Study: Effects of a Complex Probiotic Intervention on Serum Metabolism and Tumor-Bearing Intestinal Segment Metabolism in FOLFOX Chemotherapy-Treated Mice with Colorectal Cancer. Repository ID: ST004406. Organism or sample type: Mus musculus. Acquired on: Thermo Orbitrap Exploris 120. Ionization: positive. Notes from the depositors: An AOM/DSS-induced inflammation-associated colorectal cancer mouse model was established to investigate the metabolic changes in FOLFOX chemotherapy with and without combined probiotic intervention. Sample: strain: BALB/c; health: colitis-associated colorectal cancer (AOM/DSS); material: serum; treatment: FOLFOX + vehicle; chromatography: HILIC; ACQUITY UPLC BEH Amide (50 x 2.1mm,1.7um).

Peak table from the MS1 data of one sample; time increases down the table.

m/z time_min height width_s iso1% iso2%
239.149 3.20 4.4e4 10 - -
190.107 3.21 1.9e6 3 8 -
271.140 3.21 3.5e5 3 - -
214.144 3.21 5.7e4 5 - -
77.079 3.22 1.4e6 4 7 -
114.032 3.22 2.0e5 3 - -
372.238 3.22 1.8e5 3 - -
124.024 3.22 9.9e4 12 - -
181.037 3.22 8.1e4 3 - -
141.005 3.22 6.0e4 12 - -
170.097 3.22 5.0e4 13 - -
166.051 3.22 4.7e4 12 - -
167.245 3.23 5.1e5 3 - -
83.120 3.23 3.5e5 3 - -
161.198 3.23 2.0e5 3 - -
158.188 3.23 2.0e5 3 - -
123.088 3.23 1.9e5 3 - -
188.081 3.23 5.9e4 7 - -
370.222 3.23 4.5e4 3 - -
143.082 3.25 1.2e6 5 - -
166.086 3.25 7.6e5 3 - -
146.081 3.25 5.6e5 3 - -
283.140 3.25 1.8e5 4 - -
88.022 3.25 7.3e4 13 - -
148.043 3.26 2.0e6 2 - -
230.186 3.26 7.4e4 3 - -
810.915 3.29 3.0e6 2 - -
728.912 3.29 2.7e6 2 - -
646.910 3.29 2.4e6 2 - -
267.089 3.29 1.2e6 3 - -
284.972 3.29 1.1e6 8 - -
135.003 3.29 8.3e5 8 - -
344.985 3.29 5.9e5 2 - -
426.987 3.29 4.1e5 5 - -
93.669 3.30 2.9e6 2 - -
1096.453 3.30 1.6e6 5 - -
1002.970 3.30 1.4e6 5 - -
448.978 3.30 6.1e5 7 - -
435.979 3.30 5.1e5 5 - -
580.972 3.31 1.8e6 6 - -
418.989 3.31 1.0e6 5 - -
299.009 3.31 9.2e5 6 - -
829.005 3.31 8.1e5 4 - -
91.776 3.31 6.2e5 3 - -
72.277 3.31 5.9e5 3 - -
146.019 3.31 5.4e5 8 - -
301.141 3.31 5.4e5 10 - -
1142.514 3.32 3.0e6 4 - -
1130.534 3.32 2.9e6 3 - -
1183.518 3.32 2.3e6 3 - -
1171.536 3.32 2.2e6 3 150 -
1154.495 3.32 2.2e6 4 - -
72.222 3.32 1.9e6 4 - -
111.892 3.32 1.9e6 3 - -
76.777 3.32 1.7e6 3 - -
75.558 3.32 1.7e6 4 - -
81.333 3.32 1.4e6 3 - -
84.669 3.32 1.3e6 4 - -
254.983 3.32 1.3e6 7 - -
582.995 3.32 1.2e6 5 - -
93.781 3.32 1.2e6 3 - -
85.889 3.32 1.1e6 3 - -
89.114 3.32 1.1e6 3 - -
500.991 3.32 1.0e6 6 - -
486.489 3.32 1.0e6 4 - -
666.986 3.32 1.0e6 3 - -
90.445 3.32 9.9e5 3 - -
597.511 3.32 9.8e5 3 - -
664.999 3.32 9.6e5 5 - -
80.002 3.32 9.6e5 3 - -
121.004 3.32 9.5e5 3 - -
707.989 3.32 9.5e5 3 - -
747.001 3.32 9.2e5 4 - -
830.992 3.32 9.1e5 4 - -
543.981 3.32 8.7e5 3 - -
95.001 3.32 8.5e5 3 - -
228.022 3.32 7.9e5 4 - -
82.664 3.32 7.8e5 4 - -
1159.670 3.32 6.7e5 3 - -
99.556 3.32 6.3e5 3 - -
104.112 3.32 6.2e5 3 - -
76.833 3.32 5.4e5 3 - -
81.389 3.32 5.1e5 3 - -
87.220 3.33 3.1e6 5 - -
1113.492 3.33 2.9e6 4 - -
96.332 3.33 2.2e6 5 - -
105.443 3.33 1.2e6 4 - -
555.000 3.33 1.0e6 6 - -
584.982 3.33 9.7e5 4 - -
96.443 3.33 4.5e5 3 - -
826.982 3.34 2.5e6 5 - -
1125.474 3.34 1.5e6 4 76 -
1166.474 3.34 1.2e6 4 - -
187.010 3.34 6.1e5 8 - -
1136.952 3.35 3.1e6 6 28 -
498.469 3.35 3.0e6 6 42 -
516.987 3.35 3.0e6 7 21 -
961.466 3.35 3.0e6 5 61 -
920.465 3.35 2.8e6 6 - -
1002.467 3.35 2.3e6 6 - -
932.445 3.35 2.1e6 4 - -
1043.469 3.35 2.1e6 5 - -
1177.953 3.35 1.5e6 5 - -
1055.451 3.35 1.5e6 3 100 -
1032.971 3.35 9.6e5 5 - -
906.974 3.35 8.9e5 6 - -
73.553 3.35 6.9e5 5 - -
633.454 3.36 3.1e6 4 - -
742.967 3.36 3.1e6 7 - -
996.907 3.36 2.7e6 3 - -
727.438 3.36 2.7e6 4 118 -
144.985 3.36 2.7e6 9 - -
104.988 3.36 2.6e6 7 - -
768.440 3.36 2.6e6 3 - -
592.453 3.36 2.5e6 3 - -
1078.910 3.36 2.4e6 3 - -
1025.927 3.36 2.4e6 3 - -
1095.949 3.36 2.3e6 6 - -
891.444 3.36 2.2e6 3 111 -
973.448 3.36 2.1e6 3 81 -
809.441 3.36 2.1e6 3 - -
1066.929 3.36 2.1e6 4 - -
850.442 3.36 2.1e6 3 - -
510.449 3.36 2.0e6 5 - -
645.435 3.36 1.9e6 3 - -
780.420 3.36 1.9e6 3 - -
974.924 3.36 1.9e6 3 - -
1037.907 3.36 1.8e6 3 - -
104.997 3.36 1.8e6 4 - -
903.425 3.36 1.7e6 3 - -
1160.914 3.36 1.7e6 3 - -
1107.930 3.36 1.6e6 3 - -
1014.448 3.36 1.4e6 3 - -
1148.930 3.36 1.4e6 3 - -
187.006 3.36 1.4e6 3 - -
824.970 3.36 1.2e6 7 - -
1137.455 3.36 9.9e5 3 88 -
80.771 3.36 9.3e5 7 - -
89.883 3.36 8.1e5 6 - -
1108.434 3.36 8.0e5 3 - -
518.966 3.36 7.3e5 4 - -
1149.434 3.36 7.0e5 3 - -
130.958 3.36 5.5e5 11 - -
269.034 3.36 4.6e5 5 - -
271.973 3.36 4.5e5 9 - -
873.902 3.37 2.9e6 3 19 -
540.948 3.37 2.8e6 4 - -
551.451 3.37 2.7e6 4 34 -
955.905 3.37 2.5e6 3 30 -
684.926 3.37 2.5e6 4 - -
686.436 3.37 2.5e6 3 47 -
739.419 3.37 2.2e6 3 - -
885.883 3.37 2.1e6 3 - -
844.881 3.37 1.9e6 3 - -
967.885 3.37 1.8e6 3 - -
698.417 3.37 1.8e6 3 - -
821.421 3.37 1.6e6 3 61 -
938.865 3.37 1.5e6 3 - -
862.423 3.37 1.5e6 3 - -
458.945 3.37 1.5e6 6 - -
657.415 3.37 1.4e6 3 - -
563.431 3.37 1.4e6 3 - -
522.430 3.37 1.3e6 4 - -
766.928 3.37 1.3e6 4 - -
892.920 3.37 1.2e6 3 - -
1102.871 3.37 1.1e6 3 - -
788.934 3.37 1.1e6 3 - -
71.660 3.37 1.1e6 4 - -
952.940 3.37 1.1e6 3 - -
870.940 3.37 1.0e6 3 - -
575.413 3.37 8.0e5 3 - -
710.397 3.37 7.1e5 3 - -
469.448 3.37 6.7e5 7 - -
872.923 3.37 6.3e5 3 - -
344.984 3.37 6.1e5 7 - -
954.923 3.37 5.5e5 3 - -
627.892 3.38 2.9e6 3 - -
533.909 3.38 2.8e6 3 - -
709.896 3.38 2.7e6 3 - -
646.912 3.38 2.6e6 5 - -
545.889 3.38 2.1e6 3 - -
680.875 3.38 1.9e6 3 - -
639.874 3.38 1.8e6 3 - -
774.858 3.38 1.8e6 3 - -
598.872 3.38 1.6e6 3 - -
856.861 3.38 1.6e6 3 - -
721.877 3.38 1.5e6 3 - -
557.870 3.38 1.4e6 3 - -
463.887 3.38 1.3e6 3 - -
451.906 3.38 1.2e6 3 - -
812.896 3.38 1.2e6 3 - -
462.031 3.38 1.2e6 3 - -
730.894 3.38 1.1e6 3 - -
564.909 3.38 1.1e6 4 - -
481.429 3.38 1.0e6 3 - -
624.930 3.38 9.9e5 4 - -
834.879 3.38 9.9e5 3 - -
376.942 3.38 9.3e5 7 - -
459.921 3.38 8.8e5 2 - -
706.932 3.38 8.8e5 4 - -
752.875 3.38 8.4e5 3 - -
976.904 3.38 8.4e5 3 - -
880.822 3.38 7.0e5 2 - -
894.901 3.38 6.3e5 3 - -
534.411 3.38 6.3e5 3 - -
542.927 3.38 6.0e5 4 - -
896.880 3.38 5.6e5 3 - -
610.852 3.40 2.0e6 4 - -
692.855 3.40 1.7e6 3 - -
321.986 3.40 1.5e6 2 - -
504.053 3.40 1.4e6 2 - -
651.854 3.40 1.3e6 3 - -
516.869 3.40 1.2e6 3 - -
663.835 3.40 1.2e6 3 - -
626.883 3.40 1.1e6 4 - -
569.851 3.40 1.1e6 3 - -
648.891 3.40 9.5e5 3 - -
475.867 3.40 9.2e5 3 - -
734.849 3.40 7.8e5 2 - -
487.847 3.40 7.6e5 3 - -
216.022 3.40 7.3e5 3 - -
256.014 3.40 7.3e5 2 - -
708.882 3.40 7.2e5 3 - -
716.823 3.40 6.1e5 6 - -
540.830 3.40 5.8e5 2 - -
670.872 3.40 5.8e5 3 - -
361.979 3.40 5.2e5 3 - -
443.982 3.40 4.8e5 2 - -
732.879 3.40 4.7e5 3 - -
754.855 3.40 4.3e5 3 - -
650.873 3.40 3.4e5 4 - -
216.033 3.41 2.7e6 2 - -
321.997 3.41 2.3e6 2 - -
422.050 3.41 2.0e6 3 - -
446.011 3.41 1.9e6 3 - -
282.005 3.41 1.7e6 3 - -
387.969 3.41 1.6e6 3 - -
404.001 3.41 1.5e6 2 - -
210.956 3.41 1.4e6 6 - -
298.036 3.41 1.4e6 2 - -
551.975 3.41 1.3e6 2 - -
528.014 3.41 1.3e6 3 - -
469.972 3.41 9.6e5 2 - -
460.924 3.41 4.9e5 4 - -
566.888 3.41 4.7e5 3 - -
612.831 3.41 4.2e5 3 - -
908.743 3.41 3.8e5 3 - -
623.824 3.41 3.5e5 3 - -
170.033 3.42 2.0e6 3 - -
90.055 3.42 1.8e6 3 - -
528.849 3.42 1.6e6 6 - -
544.881 3.42 1.4e6 5 - -
133.074 3.42 1.1e6 2 - -
400.903 3.42 1.1e6 5 - -
175.119 3.42 8.1e5 2 - -
541.819 3.42 7.6e5 3 - -
954.686 3.42 7.1e5 3 - -
588.870 3.42 5.8e5 4 - -
605.792 3.42 4.7e5 3 - -
932.704 3.42 4.6e5 3 - -
484.885 3.42 4.0e5 4 - -
107.967 3.42 3.9e5 8 - -
824.761 3.42 3.7e5 3 - -
499.828 3.42 3.3e5 2 - -
667.793 3.42 3.1e5 3 - -
672.852 3.42 3.1e5 3 - -
583.810 3.42 3.0e5 3 - -
568.868 3.42 2.6e5 3 - -
252.928 3.42 2.3e5 5 - -
603.819 3.42 2.0e5 3 - -
462.878 3.43 1.7e6 5 - -
318.900 3.43 9.0e5 6 - -
614.811 3.43 8.9e5 5 - -
634.815 3.43 5.6e5 5 - -
262.981 3.43 5.5e5 8 - -
590.850 3.43 4.3e5 5 - -
506.868 3.43 4.3e5 5 - -
718.798 3.43 3.4e5 4 - -
464.883 3.43 3.2e5 4 - -
208.938 3.43 2.9e5 5 - -
650.842 3.43 2.7e5 4 - -
462.902 3.43 2.4e5 4 - -
296.918 3.43 2.3e5 4 - -
674.835 3.43 2.3e5 5 - -
561.828 3.43 1.9e5 2 - -
645.810 3.43 1.8e5 3 - -
771.784 3.43 1.5e5 3 - -
401.898 3.43 1.5e5 5 - -
848.720 3.43 1.2e5 3 - -
424.864 3.44 1.3e6 5 - -
486.839 3.44 1.3e6 5 - -
552.810 3.44 1.2e6 5 - -
530.829 3.44 9.3e5 5 - -
676.811 3.44 9.3e5 5 12 -
508.847 3.44 8.9e5 5 - -
402.882 3.44 8.1e5 5 - -
698.795 3.44 7.3e5 5 14 -
265.111 3.44 6.9e5 9 - -
120.102 3.44 6.9e5 12 - -
568.842 3.44 6.6e5 5 - -
636.793 3.44 6.1e5 5 - -
782.775 3.44 6.0e5 5 14 -
658.775 3.44 5.1e5 4 - -
804.758 3.44 4.5e5 4 - -
928.755 3.44 4.3e5 5 - -
720.775 3.44 4.0e5 3 - -
144.927 3.44 3.8e5 9 - -
592.803 3.44 3.1e5 4 - -
802.781 3.44 3.1e5 4 - -
780.801 3.44 3.0e5 5 - -
126.103 3.44 2.6e5 6 - -
358.892 3.44 2.2e5 5 - -
180.978 3.44 2.2e5 12 - -
764.738 3.44 2.0e5 4 - -
749.801 3.44 1.9e5 3 - -
1034.722 3.44 1.9e5 3 - -
1001.751 3.44 1.9e5 4 - -
937.776 3.44 1.5e5 3 - -
1043.741 3.44 1.5e5 3 - -
217.105 3.44 1.4e5 6 - -
897.758 3.44 1.3e5 3 - -
736.833 3.44 1.3e5 4 - -
926.781 3.44 1.3e5 3 - -
261.131 3.44 1.1e5 6 - -
888.742 3.44 8.9e4 3 - -
176.128 3.45 1.5e6 3 - -
570.846 3.45 9.3e5 6 15 -
592.829 3.45 8.7e5 5 - -
654.829 3.45 8.2e5 5 - -
486.864 3.45 7.2e5 5 - -
163.110 3.45 5.8e5 3 - -
103.039 3.45 5.7e5 3 - -
822.790 3.45 5.4e5 5 18 -
906.774 3.45 5.2e5 5 26 -
319.895 3.45 4.8e5 8 - -
760.793 3.45 4.3e5 5 - -
738.812 3.45 4.3e5 4 - -
632.847 3.45 4.3e5 4 - -
990.759 3.45 3.9e5 3 - -
102.091 3.45 3.8e5 5 - -
1052.760 3.45 3.0e5 3 30 -
800.809 3.45 3.0e5 5 - -
696.816 3.45 3.0e5 3 - -
968.777 3.45 2.9e5 3 - -
844.775 3.45 2.8e5 4 - -
548.865 3.45 2.7e5 4 - -
1074.741 3.45 2.5e5 3 40 -
425.859 3.45 2.5e5 7 - -
950.740 3.45 2.4e5 3 - -
948.767 3.45 2.3e5 3 - -
1012.741 3.45 2.3e5 3 - -
875.776 3.45 2.1e5 3 - -
1136.743 3.45 2.0e5 3 - -
864.786 3.45 2.0e5 3 - -
959.758 3.45 2.0e5 3 - -
895.783 3.45 1.9e5 2 - -
125.021 3.45 1.9e5 3 - -
1096.721 3.45 1.8e5 3 - -
465.852 3.45 1.7e5 6 - -
441.891 3.45 1.7e5 6 - -
853.793 3.45 1.6e5 3 - -
1032.749 3.45 1.5e5 3 - -
526.884 3.45 1.5e5 4 - -
1158.724 3.45 1.5e5 3 - -
917.768 3.45 1.4e5 4 - -
727.820 3.45 1.4e5 3 - -
885.790 3.45 1.4e5 3 - -
1118.704 3.45 1.2e5 3 - -
160.133 3.45 1.2e5 3 - -
507.863 3.45 1.0e5 6 - -
398.887 3.45 1.0e5 3 - -
876.274 3.45 9.7e4 3 - -
685.829 3.45 9.7e4 3 - -
509.843 3.45 9.2e4 4 - -
332.895 3.45 9.2e4 5 - -
865.284 3.45 7.8e4 3 - -
717.827 3.45 7.5e4 4 - -
118.061 3.46 5.2e5 5 - -
359.888 3.46 3.2e5 7 - -
290.884 3.46 1.7e5 12 - -
356.856 3.46 1.5e5 6 - -
302.974 3.46 1.4e5 6 - -
253.924 3.46 1.4e5 13 - -
368.946 3.46 7.6e4 4 - -
408.938 3.46 6.4e4 3 - -
520.509 3.46 5.8e4 11 - -
342.191 3.47 6.3e5 3 17 -
203.139 3.47 3.1e5 3 - -
250.892 3.47 1.3e5 14 - -
396.848 3.47 7.0e4 11 - -
292.876 3.47 5.3e4 3 - -
170.097 3.47 4.4e4 15 - -
125.082 3.48 2.1e5 18 - -
290.269 3.48 8.2e4 17 - -
462.820 3.48 6.4e4 8 - -
438.859 3.48 4.7e4 9 - -
227.163 3.48 4.4e4 15 - -
758.222 3.48 4.3e4 12 - -
99.055 3.50 1.6e6 8 - -
130.098 3.50 3.7e5 18 - -
